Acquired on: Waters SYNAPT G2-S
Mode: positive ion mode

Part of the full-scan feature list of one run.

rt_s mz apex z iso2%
193 361.147 2.2e2 - -
193 333.046 2.2e2 - -
194 488.505 3.2e2 - -
194 286.307 3.0e2 - -
196 613.172 4.8e2 - -
196 691.587 4.0e2 1 -
196 375.208 3.8e2 - -
196 172.092 3.0e2 - -
196 331.053 3.0e2 - -
196 688.176 2.8e2 - -
197 785.219 3.2e2 1 -
198 637.293 2.7e2 - -
199 500.476 3.0e2 - -
199 185.078 2.3e2 - -
199 637.372 2.2e2 - -
200 429.081 3.5e2 - -
200 344.110 2.6e2 - -
200 157.973 2.4e2 - -
200 787.220 2.3e2 - -
200 801.235 2.2e2 - -
201 194.076 4.8e2 - -
201 363.371 2.2e2 - -
202 305.151 2.4e2 - -
202 363.307 2.3e2 - -
203 472.444 4.8e2 - -
203 688.196 3.2e2 - -
203 552.625 2.4e2 - -
204 782.127 3.3e2 - -
204 688.178 2.9e2 - -
204 346.304 2.4e2 - -
205 429.085 4.3e2 1 -
205 376.351 3.8e2 - -
205 666.578 3.3e2 - -
205 709.118 3.0e2 - -
205 531.523 2.2e2 - -
206 836.212 4.8e2 - -
206 261.126 3.6e2 - -
207 327.376 3.2e2 - -
207 332.955 2.3e2 - -
208 440.169 3.2e2 - -
208 552.629 2.6e2 - -
209 328.352 2.4e2 - -
210 570.588 4.8e2 - -
210 332.348 3.8e2 - -
210 173.076 3.3e2 - -
210 284.991 2.4e2 - -
210 393.242 2.4e2 - -
210 663.442 2.2e2 - -
212 332.183 3.0e2 - -
212 312.358 2.4e2 - -
212 166.106 2.4e2 - -
212 285.216 2.2e2 - -
212 304.054 2.2e2 - -
213 183.191 4.8e2 - -
213 424.195 3.0e2 - -
213 682.569 2.5e2 - -
213 312.150 2.5e2 - -
214 600.459 2.7e2 - -
214 391.202 2.4e2 - -
215 542.556 3.0e2 - -
215 157.131 2.7e2 - -
215 321.125 2.6e2 - -
215 785.212 2.4e2 - -
215 169.964 2.2e2 - -
216 217.101 4.9e2 - -
216 139.121 3.9e2 - -
216 708.121 2.6e2 - -
216 376.347 2.6e2 - -
217 785.224 2.3e2 - -
218 401.263 2.1e2 - -
219 401.210 5.0e2 - -
219 198.157 3.3e2 - -
219 242.280 2.4e2 - -
219 429.231 2.2e2 - -
220 394.431 2.7e2 - -
220 503.103 2.1e2 - -
221 269.018 5.3e2 - -
221 707.585 2.5e2 - -
221 324.179 2.5e2 - -
222 363.367 3.5e2 - -
222 342.013 2.6e2 - -
222 666.578 2.5e2 - -
223 783.136 3.8e2 - -
223 350.106 2.5e2 - -
224 339.367 2.6e2 - -
224 186.992 2.5e2 - -
225 837.223 4.5e2 - -
225 415.034 3.7e2 - -
225 286.304 2.4e2 - -
225 691.584 2.2e2 - -
226 386.119 3.2e2 - -
226 365.152 3.0e2 - -
228 154.084 2.6e2 - -
228 297.140 2.4e2 - -
228 407.177 2.2e2 - -
229 522.592 2.8e2 - -
230 155.972 2.8e2 - -
230 717.534 2.7e2 - -
230 489.311 2.4e2 - -
231 332.302 3.3e2 - -
231 224.124 2.9e2 - -
232 500.474 3.6e2 - -
233 348.321 4.2e2 - -
233 148.995 3.0e2 - -
234 402.402 5.0e2 - -
234 707.121 3.9e2 - -
234 472.445 3.0e2 - -
234 474.464 2.8e2 - -
234 341.016 2.7e2 - -
235 149.021 2.8e2 - -
235 125.023 2.6e2 - -
235 529.510 2.5e2 - -
235 104.990 2.4e2 - -
236 422.463 4.1e2 - -
236 360.331 2.4e2 - -
236 332.351 2.4e2 - -
236 100.110 2.3e2 - -
236 174.088 2.3e2 - -
236 284.993 2.3e2 - -
237 126.021 2.3e2 - -
237 538.155 2.1e2 - -
239 230.137 4.1e2 - -
240 706.118 4.8e2 - -
240 610.164 4.3e2 - -
240 143.115 3.3e2 - -
240 430.433 2.5e2 - -
241 472.441 3.1e2 - -
241 391.204 2.4e2 - -
241 333.058 2.1e2 - -
242 136.938 2.1e2 - -
244 394.435 3.0e2 - -
244 389.386 2.5e2 - -
245 376.350 3.9e2 - -
245 360.953 3.0e2 - -
245 472.445 2.8e2 - -
245 838.222 2.8e2 - -
246 144.925 2.7e2 - -
247 282.089 4.2e2 - -
247 335.336 4.0e2 - -
247 783.140 3.3e2 - -
247 707.124 2.8e2 - -
247 365.152 2.1e2 - -
248 132.100 3.6e2 - -
248 306.306 3.0e2 - -
248 199.178 2.5e2 - -
248 547.352 2.2e2 - -
249 762.218 4.6e2 - -
249 277.100 2.9e2 - -
249 221.079 2.5e2 - -
249 346.341 2.4e2 - -
250 160.899 4.2e2 - -
250 176.873 3.9e2 - -
250 522.590 3.4e2 - -
251 331.056 4.8e2 - -
251 346.067 3.1e2 - -
251 440.170 2.9e2 - -
251 166.105 2.7e2 - -
251 346.308 2.5e2 - -
251 376.356 2.2e2 - -
252 570.588 4.5e2 - -
252 666.573 3.5e2 - -
252 345.080 3.2e2 - -
252 387.118 3.0e2 - -
252 613.372 3.0e2 - -
252 429.235 3.0e2 - -
252 338.156 2.9e2 - -
252 294.069 2.8e2 - -
252 552.623 2.4e2 - -
253 125.105 4.4e2 - -
253 346.125 4.1e2 - -
253 184.141 3.8e2 - -
253 403.095 3.2e2 - -
253 420.234 3.0e2 - -
253 360.081 2.9e2 - -
253 376.094 2.7e2 - -
253 190.141 2.7e2 - -
253 408.356 2.4e2 - -
253 155.079 2.3e2 - -
253 253.224 2.3e2 - -
253 318.072 2.3e2 - -
254 460.471 5.3e2 - -
254 350.106 4.1e2 - -
254 339.368 3.2e2 - -
254 691.590 3.0e2 - -
254 305.041 2.8e2 - -
254 278.095 2.7e2 - -
254 183.110 2.6e2 - -
254 600.458 2.3e2 - -
254 173.076 2.3e2 - -
254 136.059 2.2e2 - -
255 401.112 5.4e2 - -
255 528.505 5.0e2 - -
255 258.276 4.8e2 - -
255 763.201 4.2e2 - -
255 278.099 4.1e2 - -
255 312.152 4.0e2 - -
255 224.089 3.6e2 - -
255 681.566 3.4e2 - -
255 138.053 3.2e2 - -
255 330.093 3.2e2 - -
255 413.259 3.1e2 - -
255 764.629 3.0e2 - -
255 324.179 2.6e2 - -
255 162.110 2.2e2 - -
255 373.180 2.2e2 - -
255 391.201 2.1e2 - -
256 415.030 5.3e2 1 -
256 792.657 4.4e2 1 -
256 330.090 4.2e2 - -
256 324.142 4.1e2 - -
256 402.207 4.0e2 - -
256 418.239 3.4e2 - -
256 286.067 3.3e2 - -
256 502.488 3.2e2 - -
256 154.084 3.0e2 - -
256 155.068 3.0e2 - -
256 186.054 2.7e2 - -
256 254.097 2.7e2 - -
256 189.112 2.5e2 - -
256 395.161 2.3e2 - -
256 121.037 2.2e2 - -
256 156.063 2.1e2 - -
257 149.023 5.3e2 - -
257 212.125 4.5e2 - -
257 310.163 4.4e2 - -
257 209.151 4.2e2 - -
257 127.072 4.0e2 - -
257 400.135 3.6e2 - -
257 344.107 3.5e2 - -
257 446.128 3.4e2 - -
257 210.108 3.4e2 - -
257 332.108 3.1e2 - -
257 336.148 3.0e2 - -
257 247.162 3.0e2 - -
257 310.197 2.9e2 - -
257 261.070 2.7e2 - -
257 280.094 2.7e2 - -
257 473.128 2.5e2 - -
257 352.122 2.5e2 - -
257 322.164 2.4e2 - -
257 371.116 2.4e2 - -
257 207.030 2.2e2 - -
257 323.192 2.1e2 - -
257 152.104 2.1e2 - -
257 329.101 2.1e2 - -
258 302.099 5.3e2 - -
258 613.378 4.7e2 1 -
258 429.083 4.6e2 1 -
258 334.132 4.6e2 - -
258 212.234 4.3e2 - -
258 356.065 3.6e2 - -
258 316.080 3.2e2 - -
258 393.241 2.9e2 - -
258 556.431 2.6e2 - -
258 286.307 2.5e2 - -
258 346.342 2.5e2 - -
260 304.056 4.1e2 - -
260 368.420 3.7e2 - -
260 457.153 3.2e2 - -
260 374.335 2.6e2 - -
260 355.362 2.4e2 - -
261 165.111 3.8e2 - -
261 691.584 2.9e2 1 -
261 658.503 2.6e2 - -
261 526.421 2.3e2 - -
262 725.218 3.8e2 1 -
263 500.475 3.3e2 - -
263 707.583 3.0e2 - -
264 312.358 2.8e2 - -
265 570.583 3.1e2 - -
265 332.302 2.6e2 - -
267 294.167 4.7e2 - -
268 516.533 5.1e2 - -
269 472.443 2.8e2 - -
269 305.152 2.7e2 - -
271 261.127 2.6e2 - -
273 802.226 3.8e2 - -
273 112.894 2.2e2 - -
275 703.521 2.2e2 - -
276 281.087 4.6e2 - -
276 542.556 3.1e2 - -
276 127.073 2.2e2 - -
277 616.396 2.7e2 - -
277 445.285 2.5e2 - -
279 332.296 2.3e2 - -
279 489.311 2.2e2 - -
280 284.991 3.5e2 - -
280 800.249 3.2e2 - -
280 335.337 2.5e2 - -
280 409.177 2.2e2 - -
281 782.136 4.9e2 1 30
281 366.403 4.8e2 - -
281 178.871 4.2e2 - -
281 164.969 4.1e2 - -
281 533.336 2.9e2 - -
282 148.995 3.0e2 - -
282 688.196 2.8e2 - -
282 332.184 2.3e2 - -
282 226.176 2.2e2 - -
285 289.067 2.2e2 - -
287 837.217 3.1e2 - -
287 611.182 3.1e2 - -
287 547.349 2.2e2 - -
288 792.664 2.4e2 - -
289 688.187 5.2e2 - -
289 355.066 4.0e2 - -
290 681.570 2.9e2 - -
291 335.334 3.0e2 - -
291 836.238 2.9e2 - -
292 375.093 3.2e2 - -
293 209.169 2.3e2 - -
294 783.134 2.3e2 - -
296 360.332 2.1e2 - -
297 389.391 3.8e2 - -
299 666.570 3.3e2 - -
299 247.163 3.0e2 - -
300 269.018 5.0e2 - -
300 705.129 3.6e2 - -
300 530.522 3.6e2 - -
300 429.082 2.6e2 - -
301 376.351 3.9e2 - -
301 346.126 2.2e2 - -
303 385.139 2.3e2 - -
304 133.021 4.0e2 - -
304 707.117 3.5e2 - -
304 781.144 2.8e2 - -
304 268.994 2.6e2 - -
305 262.974 3.0e2 - -
305 128.951 2.6e2 - -
306 104.990 5.0e2 - -
306 144.925 5.0e2 - -
306 688.195 4.1e2 - -
306 186.991 2.9e2 - -
306 289.065 2.6e2 - -
306 415.035 2.4e2 - -
307 402.405 3.8e2 - -
307 681.563 3.1e2 - -
307 502.489 3.0e2 - -
307 288.082 2.8e2 - -
307 536.151 2.3e2 - -
308 352.209 4.7e2 - -
308 474.457 2.7e2 - -
308 344.978 2.4e2 - -
308 413.260 2.4e2 - -
308 306.302 2.4e2 - -
308 157.167 2.3e2 - -
309 182.078 3.4e2 - -
309 802.225 2.2e2 - -
311 763.205 3.2e2 - -
311 368.419 2.3e2 - -
311 612.163 2.3e2 - -
311 209.149 2.1e2 - -
312 687.198 4.8e2 - -
312 488.501 2.8e2 - -
313 530.519 3.3e2 1 -
313 503.098 2.2e2 - -
314 275.100 5.2e2 - -
315 782.141 2.3e2 - -
316 194.114 4.8e2 - -
316 356.064 2.4e2 - -
316 489.311 2.4e2 - -
318 781.125 3.8e2 - -
318 522.586 2.7e2 - -
318 139.999 2.1e2 - -
320 133.021 4.5e2 - -
320 261.126 2.9e2 - -
320 327.375 2.4e2 - -
320 359.234 2.3e2 - -
320 424.195 2.2e2 - -
321 366.404 3.7e2 - -
321 429.313 3.7e2 - -
321 120.965 3.1e2 - -
321 164.993 2.9e2 - -
321 360.952 2.9e2 - -
321 782.129 2.5e2 - -
321 156.147 2.5e2 - -
321 385.139 2.5e2 - -
322 288.078 2.1e2 - -
323 269.017 4.7e2 - -
323 226.177 4.0e2 - -
323 615.445 2.6e2 - -
325 443.328 2.3e2 - -
325 374.336 2.1e2 - -
326 402.403 3.5e2 - -
326 512.407 2.9e2 - -
326 335.337 2.6e2 - -
327 386.119 3.3e2 - -
328 346.339 2.2e2 - -
329 780.140 3.6e2 - -
329 376.350 3.4e2 - -
329 542.562 2.4e2 - -
330 665.575 4.6e2 - -
330 414.159 2.5e2 - -
332 310.163 4.3e2 - -
332 401.210 3.6e2 - -
332 276.102 2.4e2 - -
333 570.587 4.4e2 1 -
333 763.207 4.0e2 - -
333 302.097 2.7e2 - -
333 482.396 2.4e2 - -
